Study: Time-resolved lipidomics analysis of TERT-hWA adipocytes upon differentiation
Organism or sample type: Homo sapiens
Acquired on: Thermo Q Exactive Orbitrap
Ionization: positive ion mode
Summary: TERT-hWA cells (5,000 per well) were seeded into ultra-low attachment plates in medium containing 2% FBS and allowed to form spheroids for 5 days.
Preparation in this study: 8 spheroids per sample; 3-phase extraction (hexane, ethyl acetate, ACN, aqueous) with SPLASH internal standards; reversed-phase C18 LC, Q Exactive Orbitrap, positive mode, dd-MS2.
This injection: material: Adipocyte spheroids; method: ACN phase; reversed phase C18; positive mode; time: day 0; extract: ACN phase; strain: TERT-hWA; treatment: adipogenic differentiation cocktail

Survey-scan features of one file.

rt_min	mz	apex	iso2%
5.68	563.8216	2.9e4	-
5.73	420.3689	1.1e5	-
5.73	547.4112	4.8e4	-
5.73	872.5654	4.4e4	-
5.73	420.2599	4.2e4	-
5.73	646.4600	3.9e4	-
5.73	378.2126	3.3e4	-
5.73	284.2223	2.8e4	-
5.77	436.4002	1.2e5	-
5.77	572.8470	1.1e5	-
5.77	630.8051	7.8e4	-
5.77	473.3225	7.3e4	-
5.77	520.3637	6.0e4	-
5.77	400.8281	4.8e4	-
5.77	308.2072	4.7e4	-
5.77	428.8388	4.6e4	-
5.77	592.4031	4.5e4	-
5.77	418.8101	4.1e4	-
5.77	273.1389	3.6e4	-
5.77	400.9038	3.1e4	-
5.77	284.2071	3.1e4	-
5.82	461.3640	1.4e5	-
5.82	472.4363	1.2e5	-
5.82	444.4048	9.7e4	-
5.82	430.3896	9.4e4	-
5.82	518.3763	7.8e4	-
5.82	458.4203	7.7e4	-
5.82	486.7978	3.4e4	-
5.82	294.1914	3.4e4	-
5.82	453.8612	3.2e4	-
5.86	561.4271	9.6e4	-
5.86	871.5622	7.5e4	-
5.86	278.2693	3.6e4	-
5.86	323.1898	2.8e4	-
5.91	427.2825	5.1e4	-
5.91	552.7889	4.6e4	-
5.91	461.3093	4.0e4	-
5.91	472.4887	4.0e4	-
5.91	430.8415	3.4e4	-
5.91	364.3061	3.2e4	-
5.96	567.3218	1.6e5	-
5.96	405.3002	7.7e4	-
5.96	698.7923	5.8e4	-
5.96	286.2744	4.3e4	-
5.96	253.1425	2.9e4	-
6.00	478.3361	1.3e5	-
6.00	562.8176	8.4e4	-
6.00	1131.6181	5.7e4	-
6.00	583.2956	5.2e4	-
6.00	496.8270	4.2e4	-
6.00	378.3220	3.5e4	-
6.00	391.1079	3.2e4	-
6.00	844.7946	2.8e4	-
6.05	538.1455	1.6e5	33
6.05	292.8637	5.6e4	-
6.05	416.8130	5.0e4	-
6.05	620.7763	3.7e4	-
6.09	772.6154	9.3e4	-
6.09	478.4105	7.2e4	-
6.09	371.1015	4.6e4	-
6.09	506.2102	3.5e4	-
6.09	564.8148	3.2e4	-
6.09	399.2507	3.2e4	-
6.09	672.7780	2.7e4	-
6.13	490.3453	1.3e5	-
6.13	955.5695	4.6e4	-
6.13	350.8224	3.6e4	-
6.18	546.4077	1.2e5	-
6.18	728.5892	1.1e5	-
6.18	522.3117	1.1e5	-
6.18	831.5753	6.0e4	-
6.18	886.7690	2.9e4	-
6.23	532.3923	1.1e5	-
6.23	730.2457	7.5e4	-
6.23	421.3217	5.3e4	-
6.23	702.5373	3.0e4	-
6.23	313.2360	2.9e4	-
6.27	684.5631	7.1e4	-
6.27	990.6681	5.6e4	-
6.27	280.2123	3.3e4	-
6.31	962.6356	1.6e5	25
6.31	967.5915	1.3e5	-
6.31	376.3425	4.1e4	-
6.31	834.7660	3.7e4	-
6.31	330.2641	3.5e4	-
6.31	489.8766	2.5e4	-
6.36	482.3247	3.8e4	-
6.40	504.8591	1.3e5	-
6.40	640.5365	7.8e4	-
6.45	330.1703	2.9e4	-
6.45	283.1756	2.5e4	-
6.49	326.2540	2.8e4	-
6.54	537.3948	7.1e4	-
6.54	596.5105	7.0e4	-
6.54	964.7864	2.8e4	-
6.54	369.1891	2.8e4	-
6.58	444.2872	4.3e4	-
6.58	257.1364	2.8e4	-
6.62	470.3639	1.4e5	-
6.62	425.3057	1.1e5	-
6.62	369.8881	7.6e4	-
6.62	777.8130	3.3e4	-
6.62	352.2483	2.8e4	-
6.62	344.2071	2.7e4	-
6.62	316.2849	2.5e4	-
6.67	552.4843	7.7e4	-
6.67	844.7946	2.9e4	-
6.71	336.2384	4.1e4	-
6.76	319.2849	3.0e4	-
6.80	640.8343	8.0e4	-
6.84	508.4580	7.8e4	-
6.84	541.4512	3.0e4	-
6.84	253.2162	3.0e4	-
6.84	323.1906	2.9e4	-
6.84	563.8220	2.8e4	-
6.84	442.8277	2.8e4	-
6.84	330.3008	2.6e4	-
6.89	374.2541	3.3e4	-
6.89	339.1418	3.3e4	-
6.89	307.8571	2.9e4	-
6.89	606.7881	2.8e4	-
6.89	688.7640	2.7e4	-
6.93	488.3954	1.5e5	-
6.93	376.2975	8.7e4	-
6.93	383.4000	7.7e4	-
6.93	494.3537	3.4e4	-
6.93	407.3341	3.2e4	-
6.93	366.2641	3.2e4	-
6.93	489.8767	3.1e4	-
6.93	280.2486	2.7e4	-
6.93	265.1800	2.6e4	-
6.98	471.2880	1.2e5	-
6.98	618.4526	7.5e4	-
6.98	390.2492	3.8e4	-
7.02	708.8210	5.5e4	-
7.02	462.1471	4.6e4	-
7.02	276.1809	3.6e4	-
7.02	323.1469	3.3e4	-
7.02	281.1363	2.6e4	-
7.07	493.3508	1.2e5	-
7.07	326.3421	1.0e5	-
7.07	494.8300	1.0e5	-
7.07	464.4315	8.0e4	-
7.07	509.3255	5.1e4	-
7.07	348.2385	4.1e4	-
7.07	385.8735	3.5e4	-
7.07	564.8148	3.4e4	-
7.07	314.2326	3.1e4	-
7.07	436.4005	2.8e4	-
7.07	295.1156	2.8e4	-
7.11	580.2290	1.4e5	32
7.11	546.8319	1.2e5	-
7.11	290.1963	7.4e4	-
7.11	360.2383	4.3e4	-
7.11	328.2484	4.0e4	-
7.11	308.2073	3.4e4	-
7.11	327.1783	3.0e4	-
7.11	340.2119	2.9e4	-
7.15	371.1015	5.0e4	-
7.15	421.8892	3.7e4	-
7.15	392.2655	3.4e4	-
7.20	332.2435	3.6e4	-
7.20	317.8859	3.2e4	-
7.20	759.5031	3.2e4	-
7.20	400.2335	2.6e4	-
7.24	647.4233	1.3e5	-
7.24	480.8413	9.7e4	-
7.24	710.4907	9.6e4	-
7.24	420.4054	8.3e4	-
7.24	445.3314	2.6e4	-
7.29	1138.7579	1.1e5	-
7.29	1143.7129	7.5e4	-
7.29	448.4002	5.8e4	-
7.29	418.8102	3.0e4	-
7.33	505.8633	7.7e4	-
7.33	298.2460	2.3e4	-
7.38	616.8163	6.0e4	-
7.38	358.3323	2.7e4	-
7.38	492.3678	2.7e4	-
7.42	510.3563	8.4e4	-
7.42	378.9008	6.2e4	-
7.42	750.7944	6.1e4	-
7.42	271.2271	3.4e4	-
7.47	548.4684	1.3e5	-
7.47	859.6068	1.2e5	-
7.47	534.3952	9.9e4	-
7.47	520.4371	9.5e4	-
7.47	677.3850	8.4e4	-
7.47	320.2436	3.8e4	-
7.47	385.1538	3.0e4	-
7.47	271.1536	2.7e4	-
7.51	534.4526	8.6e4	-
7.51	376.3788	5.7e4	-
7.51	406.2444	4.1e4	-
7.51	447.3150	3.3e4	-
7.51	330.3007	3.2e4	-
7.51	774.5647	3.0e4	-
7.51	469.2949	2.9e4	-
7.51	349.2371	2.8e4	-
7.56	538.8004	3.6e4	-
